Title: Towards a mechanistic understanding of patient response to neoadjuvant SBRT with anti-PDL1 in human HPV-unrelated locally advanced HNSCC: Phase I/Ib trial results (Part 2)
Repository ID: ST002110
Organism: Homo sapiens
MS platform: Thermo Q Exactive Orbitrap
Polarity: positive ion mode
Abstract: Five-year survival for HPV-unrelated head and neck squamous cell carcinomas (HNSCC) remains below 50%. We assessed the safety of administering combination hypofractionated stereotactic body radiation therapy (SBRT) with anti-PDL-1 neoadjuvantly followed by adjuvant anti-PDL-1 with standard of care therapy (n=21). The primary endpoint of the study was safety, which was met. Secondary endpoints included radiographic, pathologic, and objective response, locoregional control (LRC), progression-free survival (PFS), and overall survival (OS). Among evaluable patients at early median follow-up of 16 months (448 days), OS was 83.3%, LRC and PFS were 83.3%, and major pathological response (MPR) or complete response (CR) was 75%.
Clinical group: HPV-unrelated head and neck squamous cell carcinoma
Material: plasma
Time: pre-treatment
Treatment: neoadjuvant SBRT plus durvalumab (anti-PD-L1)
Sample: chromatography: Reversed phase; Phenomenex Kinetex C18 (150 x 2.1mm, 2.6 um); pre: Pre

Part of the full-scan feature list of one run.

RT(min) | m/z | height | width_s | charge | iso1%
0.67 | 146.118 | 4.9e6 | 1 | - | -
0.67 | 129.066 | 3.4e6 | 1 | - | -
0.67 | 74.096 | 1.9e6 | 1 | - | -
0.67 | 231.145 | 9.0e5 | 1 | - | -
0.67 | 235.165 | 8.8e5 | 1 | - | -
0.67 | 417.002 | 7.3e5 | 1 | - | -
0.67 | 122.027 | 5.7e5 | 2 | - | -
0.67 | 139.058 | 4.2e5 | 1 | - | -
0.68 | 359.043 | 3.0e6 | 2 | - | -
0.68 | 375.017 | 1.2e6 | 2 | - | -
0.68 | 673.116 | 7.4e5 | 1 | - | -
0.68 | 239.063 | 6.9e5 | 2 | - | -
0.68 | 689.089 | 5.0e5 | 1 | - | -
0.68 | 116.070 | 6.6e7 | 2 | 1 | 5
0.68 | 337.061 | 1.2e7 | 4 | 1 | 11
0.68 | 629.152 | 6.2e6 | 2 | 1 | 27
0.68 | 353.035 | 3.8e6 | 4 | 1 | 10
0.68 | 70.065 | 3.5e6 | 1 | 1 | 4
0.68 | 217.082 | 3.0e6 | 2 | 1 | 9
0.68 | 607.170 | 1.8e6 | 2 | 1 | 23
0.68 | 651.134 | 1.8e6 | 1 | 1 | 24
0.68 | 645.126 | 1.6e6 | 2 | - | -
0.68 | 121.072 | 1.2e6 | 1 | - | -
0.68 | 585.188 | 8.3e5 | 1 | 1 | 33
0.68 | 102.066 | 8.2e5 | 2 | - | -
0.68 | 85.028 | 7.7e5 | 1 | - | -
0.68 | 667.108 | 7.1e5 | 2 | - | -
0.68 | 175.108 | 5.7e5 | 2 | - | -
0.68 | 179.048 | 5.0e5 | 2 | - | -
0.68 | 230.095 | 4.3e5 | 2 | - | -
0.69 | 293.097 | 4.5e8 | 2 | 1 | 11
0.69 | 315.079 | 2.1e8 | 2 | 1 | 11
0.69 | 204.123 | 1.2e8 | 1 | 1 | 10
0.69 | 132.102 | 8.6e7 | 1 | 1 | 6
0.69 | 331.053 | 2.7e7 | 2 | 1 | 11
0.69 | 86.096 | 2.5e7 | 1 | 1 | 4
0.69 | 166.086 | 2.4e7 | 2 | 1 | 9
0.69 | 72.081 | 2.0e7 | 1 | 1 | 3
0.69 | 169.035 | 1.9e7 | 1 | 1 | 4
0.69 | 182.081 | 1.8e7 | 1 | 1 | 9
0.69 | 152.071 | 1.4e7 | 2 | 1 | 8
0.69 | 120.081 | 1.3e7 | 2 | 1 | 9
0.69 | 160.133 | 9.8e6 | 1 | 1 | 9
0.69 | 345.129 | 7.9e6 | 2 | 1 | 16
0.69 | 229.154 | 7.3e6 | 1 | 1 | 10
0.69 | 350.084 | 7.1e6 | 1 | 1 | 14
0.69 | 160.060 | 6.8e6 | 1 | 1 | 6
0.69 | 98.984 | 5.7e6 | 6 | - | -
0.69 | 150.058 | 5.6e6 | 1 | 1 | 8
0.69 | 136.076 | 5.5e6 | 1 | - | -
0.69 | 130.086 | 5.1e6 | 1 | - | -
0.69 | 215.016 | 4.9e6 | 2 | 1 | 5
0.69 | 144.102 | 4.8e6 | 2 | 1 | 7
0.69 | 328.102 | 4.6e6 | 1 | 1 | 19
0.69 | 249.108 | 4.6e6 | 2 | 1 | 10
0.69 | 165.055 | 4.0e6 | 1 | 1 | 10
0.69 | 144.982 | 3.5e6 | 1 | - | -
0.69 | 218.138 | 3.1e6 | 1 | - | -
0.69 | 366.058 | 3.0e6 | 1 | 1 | 16
0.69 | 459.196 | 2.7e6 | 1 | - | -
0.69 | 102.128 | 2.5e6 | 1 | - | -
0.69 | 426.212 | 2.3e6 | 1 | 1 | 21
0.69 | 445.181 | 1.9e6 | 1 | - | -
0.69 | 146.980 | 1.8e6 | 1 | - | -
0.69 | 133.032 | 1.8e6 | 1 | - | -
0.69 | 186.112 | 1.6e6 | 1 | - | -
0.69 | 388.135 | 1.4e6 | 1 | - | -
0.69 | 102.055 | 1.4e6 | 2 | - | -
0.69 | 443.165 | 1.3e6 | 2 | 1 | 27
0.69 | 123.044 | 1.2e6 | 1 | - | -
0.69 | 232.154 | 1.1e6 | 1 | - | -
0.69 | 193.097 | 1.1e6 | 1 | - | -
0.69 | 148.097 | 1.0e6 | 1 | - | -
0.69 | 236.998 | 1.0e6 | 2 | - | -
0.69 | 241.154 | 9.5e5 | 1 | - | -
0.69 | 260.149 | 9.4e5 | 1 | - | -
0.69 | 147.044 | 9.3e5 | 1 | - | -
0.69 | 185.165 | 8.7e5 | 1 | - | -
0.69 | 153.066 | 8.4e5 | 1 | - | -
0.69 | 412.196 | 7.3e5 | 1 | - | -
0.69 | 192.032 | 7.2e5 | 2 | - | -
0.69 | 664.156 | 6.8e5 | 1 | - | -
0.69 | 372.066 | 6.7e5 | 2 | - | -
0.69 | 188.128 | 6.6e5 | 1 | - | -
0.69 | 119.049 | 6.5e5 | 1 | - | -
0.69 | 192.159 | 6.4e5 | 1 | - | -
0.69 | 178.086 | 6.4e5 | 1 | - | -
0.69 | 173.078 | 6.2e5 | 2 | - | -
0.69 | 177.102 | 6.2e5 | 1 | - | -
0.69 | 621.194 | 6.2e5 | 1 | - | -
0.69 | 153.139 | 6.1e5 | 1 | - | -
0.69 | 119.016 | 6.0e5 | 1 | - | -
0.69 | 191.017 | 6.0e5 | 2 | - | -
0.69 | 158.117 | 5.9e5 | 1 | - | -
0.69 | 348.071 | 5.7e5 | 2 | - | -
0.69 | 210.061 | 5.6e5 | 2 | - | -
0.69 | 505.089 | 5.5e5 | 1 | - | -
0.69 | 163.054 | 5.4e5 | 2 | - | -
0.69 | 88.112 | 5.4e5 | 1 | - | -
0.69 | 194.117 | 5.4e5 | 1 | - | -
